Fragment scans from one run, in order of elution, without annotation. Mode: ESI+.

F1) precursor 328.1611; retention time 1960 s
strong (>30%): 221.044 239.039
medium (5-30%): 57.016 73.067 91.052 98.925 153.005 154.064 174.923 224.772 225.100 227.016 229.008 230.277 233.974
weak (<5%): 66.994 109.076

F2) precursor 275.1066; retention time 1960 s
strong (>30%): 105.050 197.011 275.103
medium (5-30%): 56.966 71.027 81.022 83.107 85.067 95.058 97.085 107.021 109.149 121.145 123.160 125.139 133.083 137.050 144.992 147.130 149.164 151.073 165.046 173.126 186.990 201.152 215.220 217.180 219.073 257.106
weak (<5%): 69.019 111.062 128.914 154.961 161.203 233.185 247.232

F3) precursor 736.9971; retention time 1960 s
strong (>30%): 356.755 426.750 442.009 468.817 525.737 553.027 658.910
medium (5-30%): 184.177 185.117 368.218 383.827 387.026 399.657 427.051 428.007 428.787 435.203 440.494 440.925 469.754 474.761 510.886 514.279 515.352 518.711 528.751 542.731 553.424 570.656 585.032 616.701 619.658 620.307 665.760 676.788 697.004

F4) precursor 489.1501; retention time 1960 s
strong (>30%): 105.055 119.132 123.042 377.278 401.054 411.066 418.863
medium (5-30%): 72.924 91.015 95.026 120.071 128.157 134.969 158.985 166.979 201.975 209.060 259.804 281.135 321.085 327.102 328.395 371.114 376.914 401.373 404.435 411.470 414.887 418.327 419.268 427.334 433.241 443.313 461.861 471.122 471.426

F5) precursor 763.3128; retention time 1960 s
strong (>30%): 184.109
medium (5-30%): 86.071 185.093 186.033 286.296
weak (<5%): 187.001

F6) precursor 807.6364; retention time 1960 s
strong (>30%): 184.023
medium (5-30%): 86.056 185.084 624.595 748.524
weak (<5%): 146.920

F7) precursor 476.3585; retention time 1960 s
strong (>30%): 148.987 167.004 221.077 225.083 239.078 295.153 299.003 369.064
medium (5-30%): 73.002 91.054 116.960 223.088 227.048 280.807 281.169 313.085 354.860 355.186 381.340
weak (<5%): 285.088

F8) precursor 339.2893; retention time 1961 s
strong (>30%): 55.008 56.956 68.974 71.067 81.005 83.064 95.108 97.036 109.042 111.094 121.057 135.042 322.346
medium (5-30%): 67.060 70.013 72.007 81.936 84.046 85.106 86.063 93.040 96.044 98.100 100.011 101.110 107.138 112.127 114.115 115.121 125.113 136.098 142.079 149.075 283.157 304.295 321.115

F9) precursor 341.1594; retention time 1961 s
strong (>30%): 73.014 91.073 99.010
medium (5-30%): 56.965 71.091 81.053 85.102 95.092 324.823 325.183
weak (<5%): 97.109 109.147

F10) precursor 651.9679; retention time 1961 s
strong (>30%): 383.699 425.657 467.889 482.841 509.727 510.087 524.858 552.015
medium (5-30%): 355.998 397.793 398.755 399.749 414.740 424.708 426.104 439.776 440.793 443.691 458.783 467.287 481.867 508.942 522.305 524.021 541.990 551.605 552.508 557.131 583.537 584.015
weak (<5%): 371.767 441.317 468.460 483.206 526.160 556.810

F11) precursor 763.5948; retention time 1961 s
strong (>30%): 184.083 185.081
medium (5-30%): 186.103

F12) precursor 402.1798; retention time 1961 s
strong (>30%): 99.091 99.948 296.121
medium (5-30%): 73.038 128.953 149.039 166.965 171.154 221.038 222.058 224.949 226.020 239.058 240.109 295.096 299.056 300.027 314.187
weak (<5%): 55.018 149.975 157.031 185.111 228.028

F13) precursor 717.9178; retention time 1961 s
strong (>30%): 184.091 386.720 401.664 428.815 470.791 485.968 512.933 516.859 523.802 545.069 580.930 607.986
medium (5-30%): 358.763 384.842 399.829 400.862 402.815 427.656 443.015 443.983 469.883 474.708 479.810 484.846 485.333 495.825 497.747 498.810 511.826 516.238 529.225 538.835 544.669 565.987 566.962 593.703

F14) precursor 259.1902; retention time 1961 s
strong (>30%): 54.896 81.021 95.093 99.075 101.094 111.016 122.903 128.987 217.209 241.109
medium (5-30%): 56.995 67.040 69.058 71.068 82.957 92.942 97.048 107.001 109.037 114.089 117.135 132.998 138.970 147.005 151.094 157.035 159.155 161.063 163.014 174.987 184.970 196.985 199.238 203.022 213.055 215.101

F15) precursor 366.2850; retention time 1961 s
strong (>30%): 56.953 58.952
medium (5-30%): 67.004 80.989 83.081 85.079 89.027 95.038 97.026 99.090 101.068 109.144 115.121 117.135 142.052 157.127 165.067 179.067 193.246 193.974 243.025 246.062 306.200 324.280 348.350
weak (<5%): 135.073 136.973 149.011 199.061 249.024 251.209 269.885 321.264

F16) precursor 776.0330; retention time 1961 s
strong (>30%): 654.645
medium (5-30%): 120.994 146.882 184.152 386.816 429.771 470.913 471.741 513.830 516.874 517.716 522.806 545.793 581.848 582.313 595.018 608.956 655.488 718.916
weak (<5%): 224.961 239.069 401.734 402.481 403.748 471.244 539.945 544.083 544.923 567.872 596.438

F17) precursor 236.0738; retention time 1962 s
strong (>30%): 56.987 94.991 141.055 180.062 219.018
medium (5-30%): 56.041 57.986 58.951 76.980 102.026 104.069 105.083 133.075 135.073 178.994
weak (<5%): 218.021

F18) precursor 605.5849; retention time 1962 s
strong (>30%): 588.682
medium (5-30%): 265.947 284.252 571.608

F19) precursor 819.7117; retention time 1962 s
strong (>30%): 184.050 185.028 186.074
medium (5-30%): 86.111 187.107 760.651

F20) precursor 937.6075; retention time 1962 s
strong (>30%): 305.995
medium (5-30%): 104.113 206.061 760.638 937.609

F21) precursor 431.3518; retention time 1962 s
strong (>30%): 151.051 167.042 360.777 361.153
medium (5-30%): 56.956 70.970 73.078 81.084 84.022 91.090 95.088 97.015 99.016 109.133 149.019 164.997 166.144 171.110 174.997 181.079 199.082 204.182 205.068 207.178 215.852 217.096 221.010 284.875 319.155 341.359 342.963 345.000 359.152 359.956 403.367 412.889

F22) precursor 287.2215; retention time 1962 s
strong (>30%): 69.084 98.962 111.056
medium (5-30%): 42.958 54.930 56.934 62.949 64.882 71.030 73.031 80.974 85.048 93.129 95.120 107.022 109.064 117.149 119.086 125.138 145.035 147.077 149.144 161.006 163.001 172.881 184.973 187.109 201.155 217.224 227.173 229.164 235.804 241.160 245.075 268.871 269.199

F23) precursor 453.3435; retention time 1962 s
strong (>30%): 209.037 435.464
medium (5-30%): 66.922 70.960 82.902 94.929 97.018 100.096 109.041 122.955 133.004 142.137 152.806 210.116 226.174 227.149 238.960 262.072 326.016 335.243 343.424 360.294 374.851 411.216 417.280 435.055
weak (<5%): 100.951 148.922 182.040 225.009 281.238 328.355 336.088 340.886 389.145 411.806

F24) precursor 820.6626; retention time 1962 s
strong (>30%): 184.093
medium (5-30%): 86.089 185.052 186.044 761.640

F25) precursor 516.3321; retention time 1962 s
strong (>30%): 102.042 355.317
medium (5-30%): 56.962 85.030 119.098 135.077 327.305 404.200 457.231 460.005 499.425
weak (<5%): 104.093 285.201 415.301

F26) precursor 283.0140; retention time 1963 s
strong (>30%): 88.029 141.988
medium (5-30%): 54.924

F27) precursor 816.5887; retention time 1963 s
strong (>30%): 183.925

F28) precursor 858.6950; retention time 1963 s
strong (>30%): 184.095
medium (5-30%): 675.585 799.614
weak (<5%): 146.862

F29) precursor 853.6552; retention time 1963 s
strong (>30%): 184.095 794.704
medium (5-30%): 162.948 185.081 670.676

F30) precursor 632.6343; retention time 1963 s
strong (>30%): 614.698 632.634
medium (5-30%): 264.248 266.292 268.217 392.406
weak (<5%): 121.088

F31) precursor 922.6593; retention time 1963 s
strong (>30%): 184.019 654.653 778.630 837.730
medium (5-30%): 184.886 636.369 638.248 904.552
weak (<5%): 637.265

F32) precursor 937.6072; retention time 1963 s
strong (>30%): 104.114 306.029 307.001
medium (5-30%): 146.828 183.783 206.131 578.178 591.252 760.544 761.646
weak (<5%): 86.051 625.314 712.548 819.684 843.501

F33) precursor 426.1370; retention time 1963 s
strong (>30%): 229.044 270.984 355.654
medium (5-30%): 56.967 70.988 80.913 84.037 84.968 97.020 101.023 120.006 149.093 191.976 202.152 289.167 327.089 331.729 349.159 370.049 380.875 383.811 391.284
weak (<5%): 69.059 99.056 107.035 237.139 294.809 354.288 356.246 383.356 409.179

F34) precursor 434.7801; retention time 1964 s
strong (>30%): 99.034
medium (5-30%): 80.970 102.077 123.081 143.002 184.227 193.144 202.094 208.931 211.078 212.885 226.929 234.158 284.301 284.696 334.715 384.977 388.800
weak (<5%): 94.966

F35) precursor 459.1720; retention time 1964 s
strong (>30%): 159.055 167.024 221.064 221.990 225.135 226.153 239.101 299.965 383.390
medium (5-30%): 56.959 73.019 91.003 102.137 119.042 148.967 149.985 167.986 216.166 225.826 227.103 227.915 239.851 240.227 280.801 281.107 282.091 294.915 296.075 299.014 300.375 319.135 352.218 356.095 370.083 382.417 400.090

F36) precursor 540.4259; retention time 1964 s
strong (>30%): 340.236
medium (5-30%): 89.124 97.131 123.096 132.935 202.100 224.891 283.294 299.113 301.143 487.550
weak (<5%): 167.001 300.779 335.231

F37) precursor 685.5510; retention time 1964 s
strong (>30%): 570.536
medium (5-30%): 73.033 95.101 183.964 281.176 340.996 358.978 360.231
weak (<5%): 272.199 356.029 428.906

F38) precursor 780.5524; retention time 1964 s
strong (>30%): 184.033 597.543
medium (5-30%): 86.087 146.956 264.322 575.615 656.711 721.518

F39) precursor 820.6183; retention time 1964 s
strong (>30%): 184.044
medium (5-30%): 86.032 185.047 186.086 187.036

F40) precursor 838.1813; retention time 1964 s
strong (>30%): 655.737 779.682
medium (5-30%): 86.102 146.970 184.079 654.722 778.670

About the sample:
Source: Homo sapiens
Mass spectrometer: Orbitrap Eclipse
Material: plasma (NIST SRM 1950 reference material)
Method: MS/MS in quadrupole linear ion trap
Study: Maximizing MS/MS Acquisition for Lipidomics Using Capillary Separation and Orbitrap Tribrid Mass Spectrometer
